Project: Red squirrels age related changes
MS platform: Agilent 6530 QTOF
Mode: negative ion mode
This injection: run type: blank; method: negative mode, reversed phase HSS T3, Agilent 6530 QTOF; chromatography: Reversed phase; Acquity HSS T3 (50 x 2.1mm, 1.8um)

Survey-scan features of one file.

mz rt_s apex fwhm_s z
812.544 1449 5.3e3 4 1
868.532 1449 4.2e3 5 1
353.342 1449 2.9e3 3 1
792.522 1449 2.0e3 5 1
741.521 1449 1.6e3 4 -
986.536 1450 1.7e3 5 1
803.534 1450 1.5e3 8 1
171.947 1450 1.3e3 18 -
918.547 1450 6.7e3 4 1
840.533 1450 4.7e3 5 1
479.285 1450 1.6e3 14 -
936.517 1450 1.5e3 5 1
790.528 1451 4.5e3 6 -
856.531 1451 2.8e3 4 -
598.505 1451 2.0e3 4 1
762.510 1451 2.6e3 6 -
778.518 1451 2.1e3 5 1
487.302 1451 1.3e3 6 1
491.359 1452 6.5e3 7 1
568.495 1452 5.7e3 4 1
339.326 1452 4.9e3 4 -
231.931 1452 2.9e3 16 -
558.465 1452 2.9e3 4 -
512.280 1452 2.1e3 3 1
884.523 1452 3.0e3 5 -
407.313 1452 1.5e3 3 -
468.255 1452 1.4e3 4 -
738.510 1453 7.0e3 3 1
962.534 1453 3.5e3 7 1
956.519 1454 1.5e3 6 1
763.552 1454 9.2e3 5 1
722.666 1454 2.7e3 13 1
909.554 1455 2.9e3 5 1
831.542 1455 2.3e3 5 1
159.946 1455 1.5e3 16 -
712.637 1455 1.4e3 9 -
144.923 1456 6.6e3 17 -
163.898 1456 3.4e3 11 -
119.908 1456 2.6e3 10 -
327.183 1456 1.6e3 8 -
136.891 1456 1.6e3 3 -
365.342 1457 5.6e3 3 1
362.946 1457 3.3e3 13 -
538.297 1457 2.5e3 3 1
203.972 1457 2.4e3 16 -
838.558 1457 2.2e3 4 1
348.948 1457 2.0e3 14 -
102.951 1457 1.5e3 5 -
876.569 1457 1.4e3 5 -
836.525 1457 1.4e3 7 -
766.520 1457 7.4e3 4 1
912.520 1457 3.4e3 4 1
134.866 1457 2.4e3 12 -
348.953 1457 1.8e3 5 -
134.891 1457 1.8e3 10 -
906.512 1457 1.4e3 2 1
817.562 1458 5.0e3 4 1
173.958 1458 4.7e3 17 -
739.549 1458 3.9e3 4 -
814.559 1458 2.8e3 7 -
740.542 1458 2.1e3 4 -
741.551 1458 1.7e3 5 -
698.912 1459 1.8e3 18 1
986.536 1459 3.3e3 5 1
742.554 1459 1.4e3 2 -
908.520 1461 2.6e3 6 -
808.548 1461 1.7e3 7 -
910.521 1461 1.5e3 6 -
102.948 1461 1.3e3 7 -
831.507 1461 1.3e3 4 -
761.582 1462 8.8e3 4 -
799.596 1462 1.4e3 3 -
884.524 1463 2.0e3 3 -
962.538 1463 1.7e3 3 1
770.519 1464 2.0e3 8 1
912.507 1464 1.6e3 4 -
820.552 1464 1.4e3 6 -
663.408 1464 1.4e3 8 -
835.530 1465 1.9e3 13 -
696.498 1465 1.7e3 5 1
767.540 1465 1.4e3 6 -
708.498 1466 1.9e3 4 1
661.398 1466 1.7e3 6 1
659.387 1466 1.6e3 9 1
557.458 1467 4.0e3 14 1
561.489 1467 2.8e3 8 1
725.572 1467 1.6e3 8 -
659.381 1467 1.4e3 6 1
888.518 1469 2.1e3 5 1
782.508 1469 1.5e3 5 1
722.514 1469 7.6e3 3 1
772.590 1469 3.3e3 4 -
876.576 1470 4.4e3 6 1
173.926 1470 6.8e3 23 -
575.480 1470 1.3e3 5 1
860.524 1471 2.0e3 5 -
932.523 1471 1.4e3 6 1
894.549 1471 1.4e3 5 1
938.532 1472 2.2e3 6 1
842.548 1473 8.5e3 5 1
988.553 1473 1.8e3 5 1
910.534 1473 1.6e3 4 1
173.958 1473 4.6e3 8 -
231.931 1473 2.5e3 10 -
362.947 1474 1.9e3 9 -
790.559 1474 6.4e3 4 1
173.926 1475 7.2e3 8 -
129.936 1475 5.8e3 31 -
836.572 1475 1.4e3 10 1
159.947 1476 1.5e3 10 -
834.545 1477 4.5e3 5 -
327.185 1477 1.6e3 13 -
163.897 1477 1.6e3 10 -
964.552 1477 2.8e3 7 1
134.867 1477 2.5e3 4 -
958.534 1477 1.6e3 6 1
814.510 1480 6.9e3 3 -
473.399 1480 2.9e3 3 1
894.451 1480 2.6e3 2 1
914.525 1480 1.9e3 8 -
609.527 1481 8.9e3 5 1
798.602 1481 8.6e3 3 1
146.926 1481 5.5e3 4 -
192.928 1481 5.5e3 3 -
566.285 1481 5.3e3 6 1
663.410 1481 4.4e3 4 1
714.512 1481 3.8e3 5 -
102.936 1481 2.9e3 5 -
661.400 1481 2.9e3 3 -
794.557 1481 2.8e3 3 1
132.937 1481 2.6e3 8 -
562.297 1481 2.5e3 6 -
561.488 1481 2.4e3 5 -
194.924 1481 2.2e3 3 -
557.452 1481 2.1e3 5 1
488.283 1481 2.0e3 6 -
391.289 1481 1.9e3 7 1
403.164 1481 1.8e3 3 -
541.304 1481 1.8e3 2 -
785.520 1481 1.6e3 6 -
513.282 1481 1.5e3 6 -
660.494 1481 1.4e3 4 -
992.781 1481 1.4e3 6 -
931.722 1481 7.0e3 4 1
929.707 1481 5.8e3 4 1
933.736 1481 5.5e3 5 1
808.521 1481 5.3e3 4 1
393.373 1481 5.1e3 3 1
891.530 1481 4.8e3 5 1
598.499 1481 4.8e3 4 1
255.232 1481 4.3e3 4 1
959.751 1481 3.7e3 4 1
283.264 1481 3.6e3 4 1
657.473 1481 3.5e3 5 -
782.531 1481 3.1e3 6 1
762.524 1481 3.1e3 7 -
461.361 1481 3.0e3 3 1
788.545 1481 2.7e3 4 -
915.527 1481 2.5e3 4 -
975.745 1481 2.4e3 6 1
148.930 1481 2.2e3 4 -
179.056 1481 2.2e3 6 -
797.549 1481 2.1e3 4 -
955.731 1481 2.1e3 6 1
190.928 1481 1.9e3 5 -
351.251 1481 1.8e3 5 -
659.389 1481 1.7e3 4 -
281.248 1481 1.6e3 5 -
993.768 1481 1.5e3 6 1
377.271 1481 1.5e3 7 -
431.192 1481 1.4e3 3 -
971.723 1481 1.4e3 4 -
279.233 1481 1.4e3 5 -
705.551 1481 1.4e3 7 1
979.746 1481 1.3e3 5 1
744.553 1482 8.3e3 6 1
883.537 1482 8.2e3 5 -
738.511 1482 4.9e3 6 1
845.547 1482 4.2e3 5 -
756.546 1482 4.2e3 6 1
110.976 1482 3.8e3 5 -
917.551 1482 3.5e3 5 1
716.528 1482 3.1e3 5 1
571.290 1482 2.8e3 4 1
789.546 1482 2.8e3 5 -
760.530 1482 2.5e3 5 -
815.529 1482 2.5e3 4 -
715.535 1482 2.3e3 6 -
337.207 1482 2.1e3 6 -
982.744 1482 2.0e3 4 1
559.473 1482 1.9e3 7 1
221.946 1482 1.8e3 6 -
781.555 1482 1.7e3 8 -
710.512 1482 1.6e3 5 1
583.470 1482 1.5e3 6 -
916.587 1482 1.5e3 5 -
478.301 1482 1.5e3 5 -
480.306 1482 1.4e3 6 -
931.530 1482 1.4e3 5 -
878.582 1482 6.4e3 6 1
421.227 1482 6.3e3 7 1
842.554 1482 6.2e3 5 -
486.277 1482 6.2e3 4 1
832.524 1482 5.7e3 3 -
803.534 1482 5.6e3 5 1
843.568 1482 4.6e3 7 -
844.561 1482 3.6e3 12 -
771.528 1482 3.4e3 6 -
596.524 1482 3.0e3 4 1
877.550 1482 2.6e3 5 -
477.305 1482 2.6e3 5 -
806.548 1482 2.3e3 5 -
760.536 1482 2.3e3 5 -
949.723 1482 2.3e3 5 1
559.469 1482 2.2e3 7 1
691.530 1482 2.1e3 6 1
761.537 1482 2.0e3 5 -
621.306 1482 1.9e3 5 -
411.242 1482 1.9e3 5 -
945.732 1482 1.8e3 4 -
731.513 1482 1.7e3 3 -
507.270 1482 1.5e3 6 -
874.528 1482 1.5e3 5 -
796.548 1482 1.5e3 6 -
824.546 1482 1.4e3 6 -
893.572 1482 1.3e3 5 -
500.296 1482 1.3e3 4 -
800.529 1483 7.5e3 5 1
724.865 1483 4.6e3 2 -
919.667 1483 4.2e3 6 1
483.275 1483 3.8e3 5 1
860.544 1483 2.7e3 5 -
794.551 1483 2.3e3 4 -
323.220 1483 2.2e3 5 -
868.549 1483 2.0e3 6 -
784.526 1483 2.0e3 6 -
530.274 1483 1.9e3 6 -
805.557 1483 1.9e3 6 -
875.534 1483 1.6e3 7 -
180.899 1483 1.6e3 5 -
978.758 1483 1.5e3 4 -
303.230 1483 1.4e3 4 -
849.555 1483 1.3e3 4 -
953.739 1483 1.3e3 5 1
119.036 1483 5.2e3 8 -
754.537 1483 4.9e3 6 1
339.201 1483 4.7e3 7 1
769.540 1483 3.4e3 6 -
860.418 1483 2.8e3 3 -
923.699 1483 2.6e3 6 1
98.939 1483 2.6e3 7 -
362.237 1483 2.0e3 6 -
305.215 1483 1.4e3 9 -
504.251 1484 4.3e3 4 -
128.950 1484 2.8e3 7 -
770.538 1484 2.7e3 6 -
906.597 1484 2.7e3 5 1
134.864 1484 2.5e3 15 -
512.282 1484 2.4e3 6 -
633.474 1484 2.3e3 3 -
822.444 1484 2.3e3 3 -
136.892 1484 2.1e3 8 -
908.581 1484 2.0e3 3 -
506.254 1484 1.9e3 5 -
690.509 1484 1.7e3 4 -
552.270 1484 1.7e3 5 -
307.196 1484 1.5e3 8 -
115.921 1484 1.4e3 7 -
911.576 1484 1.4e3 7 -
134.893 1484 4.5e3 9 -
132.868 1484 2.8e3 33 -
623.445 1484 1.8e3 3 1
700.520 1485 2.5e3 9 -
628.553 1485 1.4e3 7 -
846.550 1485 6.2e3 6 1
914.538 1485 1.9e3 7 -
777.552 1487 1.6e3 3 -
884.552 1487 5.2e3 11 -
766.521 1487 3.6e3 3 -
806.553 1487 3.1e3 5 1
102.953 1488 1.6e3 4 -
990.563 1488 1.5e3 4 1
180.972 1488 1.4e3 25 -
922.580 1489 5.7e3 4 1
381.374 1489 1.7e3 4 -
596.525 1489 3.0e3 4 1
904.569 1489 1.9e3 7 1
948.562 1489 1.4e3 4 1
836.581 1490 8.8e3 4 1
880.570 1490 6.7e3 3 1
163.898 1490 2.5e3 7 -
870.572 1490 2.0e3 3 -
362.946 1490 2.0e3 8 -
869.599 1490 2.2e3 3 -
792.564 1491 1.6e3 3 1
760.530 1493 4.5e3 4 1
790.547 1493 2.8e3 4 -
584.527 1493 2.1e3 4 1
788.580 1493 6.7e3 6 1
744.554 1493 2.8e3 7 1
896.464 1493 1.8e3 3 1
857.540 1493 1.8e3 8 -
774.544 1494 7.2e3 4 1
700.528 1494 4.3e3 4 1
933.734 1494 1.3e3 6 -
766.540 1495 8.8e3 5 1
683.488 1495 3.7e3 4 1
931.722 1495 1.8e3 6 1
367.358 1495 6.0e3 4 1
435.345 1495 2.3e3 4 -
890.527 1495 2.2e3 8 1
496.286 1495 1.8e3 4 -
673.464 1495 1.4e3 4 1
173.929 1496 7.3e3 6 -
934.536 1496 1.6e3 10 1
824.581 1496 1.4e3 6 1
171.947 1496 1.4e3 13 -
940.552 1497 3.2e3 5 1
864.537 1497 1.6e3 4 1
736.528 1498 4.1e3 5 1
777.612 1498 2.5e3 6 1
649.461 1498 1.5e3 9 1
115.956 1498 1.3e3 25 -
828.596 1499 4.3e3 6 -
906.584 1499 4.2e3 6 1
829.586 1499 2.5e3 6 -
659.489 1499 2.0e3 14 1
173.926 1499 8.1e3 8 -
827.627 1499 4.6e3 8 -
231.931 1499 2.5e3 13 -
159.949 1499 1.8e3 2 -
936.547 1499 1.7e3 5 1
946.579 1500 7.9e3 6 1
868.564 1500 5.9e3 5 1
936.552 1500 1.6e3 6 1
751.546 1500 2.9e3 8 -
858.534 1500 2.1e3 4 -
119.908 1501 2.7e3 8 -
203.972 1501 2.2e3 11 -
163.897 1501 3.0e3 9 -
362.946 1501 2.8e3 8 1
842.589 1502 3.2e3 5 1
816.557 1502 1.6e3 8 -
599.445 1502 1.5e3 5 1
817.577 1502 1.3e3 3 -
814.594 1502 5.6e3 4 1
789.610 1502 3.5e3 4 -
966.564 1502 1.8e3 3 1
102.951 1502 1.4e3 7 -
912.555 1503 2.1e3 5 1
990.567 1503 1.9e3 4 1
173.929 1504 8.5e3 9 -
159.946 1504 1.5e3 7 -
833.545 1504 2.6e3 3 -
726.543 1504 2.2e3 9 1
762.559 1506 3.0e3 3 -
794.563 1506 1.5e3 5 -
834.533 1507 3.8e3 4 1
763.557 1507 1.5e3 6 -
770.563 1508 2.1e3 7 1
814.582 1508 1.6e3 8 1
884.542 1508 1.9e3 39 -
712.529 1509 4.9e3 4 1
776.560 1509 3.0e3 7 1
800.517 1509 1.6e3 8 -
890.503 1510 1.5e3 2 1
810.529 1510 2.7e3 5 1
750.544 1511 6.8e3 5 1
916.537 1511 3.0e3 13 1
147.927 1511 1.7e3 26 -
85.947 1511 1.3e3 39 -
635.489 1512 3.2e3 4 1
853.644 1512 4.7e3 8 -
625.460 1512 3.1e3 4 1
960.549 1512 1.6e3 10 1
600.513 1513 4.2e3 6 1
888.559 1513 3.4e3 14 1
967.570 1513 2.2e3 11 -
395.390 1513 2.1e3 5 1
800.623 1514 2.4e3 7 -
164.924 1514 1.7e3 7 -
883.560 1514 2.5e3 4 -
171.945 1514 1.7e3 33 -
764.581 1515 5.3e3 5 1
966.566 1515 4.1e3 10 -
218.955 1515 2.8e3 44 -
870.578 1515 2.7e3 6 1
173.958 1515 5.5e3 29 -
948.594 1515 4.6e3 5 1
793.561 1515 1.7e3 5 -
348.949 1515 1.5e3 4 -
231.931 1516 3.2e3 43 -
815.626 1516 1.9e3 7 -
788.580 1516 6.2e3 5 1
838.597 1517 2.8e3 6 -
226.978 1517 1.5e3 125 -
818.590 1517 8.5e3 6 1
886.567 1517 3.0e3 8 -
203.972 1517 2.6e3 54 -
700.528 1518 3.4e3 5 1
